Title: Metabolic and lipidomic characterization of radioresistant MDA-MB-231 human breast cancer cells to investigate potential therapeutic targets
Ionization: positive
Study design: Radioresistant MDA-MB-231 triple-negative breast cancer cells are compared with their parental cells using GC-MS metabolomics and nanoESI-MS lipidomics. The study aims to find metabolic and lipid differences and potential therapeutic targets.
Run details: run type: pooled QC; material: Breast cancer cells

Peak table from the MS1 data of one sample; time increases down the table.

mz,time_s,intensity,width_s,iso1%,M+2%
1028.3,82,1.4e4,2,-,-
1033.7,82,1.4e4,2,-,-
598.6,82,1.4e4,12,-,-
812.5,82,1.4e4,8,-,-
831.0,82,1.4e4,5,-,-
694.0,82,1.4e4,1,-,-
1038.8,82,1.3e4,6,-,-
843.2,82,1.2e4,6,-,-
1062.3,82,1.1e4,1,-,-
767.3,82,1.1e4,2,-,-
632.3,82,1.1e4,1,-,-
762.1,82,2.3e4,2,-,-
676.4,82,1.7e4,6,-,-
735.8,82,1.5e4,4,-,-
1041.2,82,1.5e4,4,-,-
627.6,82,1.4e4,2,-,-
702.6,82,1.2e4,2,-,-
848.5,82,1.2e4,2,-,-
1032.4,82,1.2e4,3,-,-
985.3,83,2.2e4,3,89,-
576.8,83,1.7e4,3,-,-
1034.1,83,1.7e4,1,-,-
641.9,83,1.7e4,5,-,-
1037.5,83,1.6e4,2,-,-
668.1,83,1.5e4,2,-,-
690.5,83,1.5e4,3,-,-
687.1,83,1.4e4,13,-,-
828.7,83,1.3e4,1,-,-
1008.2,83,1.3e4,2,-,-
1051.4,83,1.2e4,1,-,-
583.0,83,1.2e4,2,-,-
1045.3,83,1.2e4,1,-,-
1040.1,83,1.1e4,5,-,-
532.2,83,2.4e4,4,-,-
816.3,83,2.3e4,5,-,-
774.8,83,2.3e4,9,-,-
704.5,83,2.2e4,3,-,-
824.2,83,1.7e4,5,-,-
831.6,83,1.7e4,2,-,-
794.6,83,1.6e4,5,-,-
795.6,83,1.6e4,4,-,-
813.2,83,1.5e4,2,-,-
597.2,83,1.5e4,6,-,-
943.8,83,1.5e4,5,-,-
1027.7,83,1.5e4,2,-,-
658.1,83,1.4e4,1,-,-
684.3,83,1.4e4,1,-,-
811.2,83,1.3e4,1,-,-
1055.6,83,1.3e4,2,-,-
1071.8,83,1.2e4,7,-,-
745.5,83,1.2e4,2,-,-
1057.0,83,1.2e4,4,-,-
898.6,83,1.2e4,1,-,-
834.7,83,2.2e4,10,-,-
1036.0,83,1.9e4,5,93,-
1168.2,83,1.8e4,2,100,-
822.8,83,1.7e4,11,-,-
504.5,83,1.6e4,2,-,-
598.1,83,1.6e4,2,-,-
1071.5,83,1.6e4,4,-,-
781.7,83,1.5e4,1,-,-
825.7,83,1.5e4,6,-,-
750.2,83,1.4e4,2,-,-
616.7,83,1.4e4,6,-,-
600.1,83,1.4e4,3,-,-
807.4,83,1.3e4,6,-,-
730.5,83,1.3e4,6,-,-
897.3,83,1.2e4,2,-,-
566.5,83,1.1e4,2,-,-
750.0,83,1.1e4,2,-,-
677.1,83,1.1e4,5,-,-
895.1,83,2.3e4,2,-,-
718.4,83,2.1e4,2,-,-
774.5,83,2.1e4,4,-,-
832.9,83,1.9e4,2,-,-
688.6,83,1.8e4,3,-,-
748.4,83,1.8e4,4,-,-
584.6,83,1.7e4,4,-,-
1034.5,83,1.5e4,9,-,-
780.4,83,1.5e4,2,-,-
692.4,83,1.3e4,1,-,-
708.2,83,1.2e4,1,-,-
831.3,83,1.1e4,1,-,-
718.5,83,2.3e4,7,-,-
1040.4,83,2.3e4,2,61,-
624.9,83,2.2e4,3,-,-
821.3,83,1.8e4,6,-,-
704.5,83,1.6e4,5,-,-
687.6,83,1.6e4,4,-,-
794.5,83,1.5e4,6,-,-
1016.3,83,1.2e4,1,-,-
523.1,83,1.2e4,5,-,-
827.6,83,1.2e4,4,-,-
840.6,83,1.1e4,7,-,-
1053.9,83,1.1e4,1,-,-
532.1,83,2.4e4,2,45,-
564.2,83,1.9e4,13,-,-
821.9,83,1.9e4,2,-,-
823.0,83,1.8e4,4,-,-
791.2,83,1.7e4,3,-,-
623.2,83,1.4e4,5,-,-
1069.9,83,1.2e4,3,-,-
613.9,83,1.1e4,2,-,-
1088.6,83,1.1e4,1,-,-
839.4,83,1.1e4,3,-,-
734.2,83,2.3e4,2,-,-
508.6,83,2.1e4,5,-,-
768.4,83,2.1e4,4,-,-
721.3,83,2.0e4,4,-,-
808.2,83,1.7e4,4,-,-
814.4,83,1.6e4,3,-,-
836.5,83,1.5e4,2,-,-
565.1,83,1.4e4,5,-,-
575.1,83,1.1e4,3,-,-
850.6,83,1.1e4,3,-,-
896.6,84,2.1e4,4,-,-
796.7,84,2.0e4,11,-,-
598.5,84,2.0e4,20,-,-
809.3,84,2.0e4,3,-,-
815.2,84,1.9e4,5,-,-
641.2,84,1.9e4,2,-,-
1033.5,84,1.5e4,7,-,-
810.0,84,1.4e4,2,-,-
773.1,84,1.3e4,4,-,-
616.2,84,1.1e4,1,-,-
685.0,84,1.8e4,6,-,-
606.8,84,1.7e4,10,-,-
563.8,84,1.7e4,4,-,-
616.4,84,1.5e4,2,-,-
614.4,84,1.4e4,6,-,-
643.5,84,1.1e4,2,-,-
532.4,84,2.3e4,1,-,-
1034.7,84,1.9e4,2,-,-
782.8,84,1.8e4,0,-,-
806.2,84,1.8e4,6,-,-
776.8,84,1.7e4,3,-,-
615.5,84,1.7e4,3,-,-
640.3,84,1.5e4,2,-,-
793.1,84,1.4e4,7,-,-
777.3,84,1.4e4,2,-,-
1083.5,84,1.2e4,1,-,-
1019.5,84,1.1e4,4,-,-
766.4,84,1.8e4,7,-,-
582.6,84,1.5e4,2,-,-
684.7,84,1.5e4,2,-,-
1103.0,84,1.4e4,2,-,-
1041.9,84,1.4e4,4,-,-
1070.9,84,1.3e4,1,-,-
1069.5,84,1.2e4,2,-,-
791.4,84,1.2e4,3,-,-
628.8,84,1.1e4,3,-,-
626.5,84,2.1e4,13,-,-
832.1,84,1.9e4,9,-,-
773.4,84,1.7e4,3,-,-
774.2,84,1.6e4,1,-,-
688.0,84,1.5e4,10,-,-
749.2,84,1.1e4,3,-,-
733.9,84,1.9e4,1,-,-
719.5,84,1.8e4,8,-,-
812.5,84,1.8e4,5,-,-
824.8,84,1.8e4,9,78,-
686.0,84,1.7e4,8,-,-
838.4,84,1.7e4,1,-,-
596.8,84,1.6e4,10,-,-
680.0,84,1.5e4,9,-,-
598.6,84,1.5e4,2,-,-
866.3,84,1.5e4,1,-,-
1072.4,84,1.4e4,1,-,-
842.2,84,1.4e4,2,-,-
623.6,84,1.2e4,4,-,-
642.9,84,1.1e4,2,-,-
632.9,84,2.2e4,11,-,-
822.3,84,2.0e4,4,-,-
795.5,84,1.9e4,4,-,-
792.4,84,1.8e4,7,-,-
825.3,84,1.8e4,4,79,-
894.8,84,1.7e4,6,-,-
770.5,84,1.6e4,3,-,-
591.8,84,1.6e4,5,-,-
747.6,84,1.5e4,4,-,-
1127.9,84,1.5e4,1,68,-
843.8,84,1.4e4,4,-,-
830.5,84,1.3e4,3,-,-
1045.7,84,1.1e4,2,-,-
810.5,84,2.4e4,8,-,-
823.0,84,2.4e4,3,-,-
748.5,84,2.1e4,7,-,-
580.5,84,1.9e4,9,50,-
1053.1,84,1.7e4,2,-,-
809.3,84,1.6e4,9,-,-
614.7,84,1.6e4,8,-,-
792.2,84,1.5e4,7,-,-
850.9,84,1.4e4,2,-,-
763.6,84,1.3e4,5,-,-
581.0,84,1.2e4,5,-,-
622.3,84,1.1e4,5,-,-
1035.5,85,2.4e4,5,-,-
832.7,85,1.7e4,8,-,-
580.1,85,1.7e4,5,56,-
797.9,85,1.6e4,8,-,-
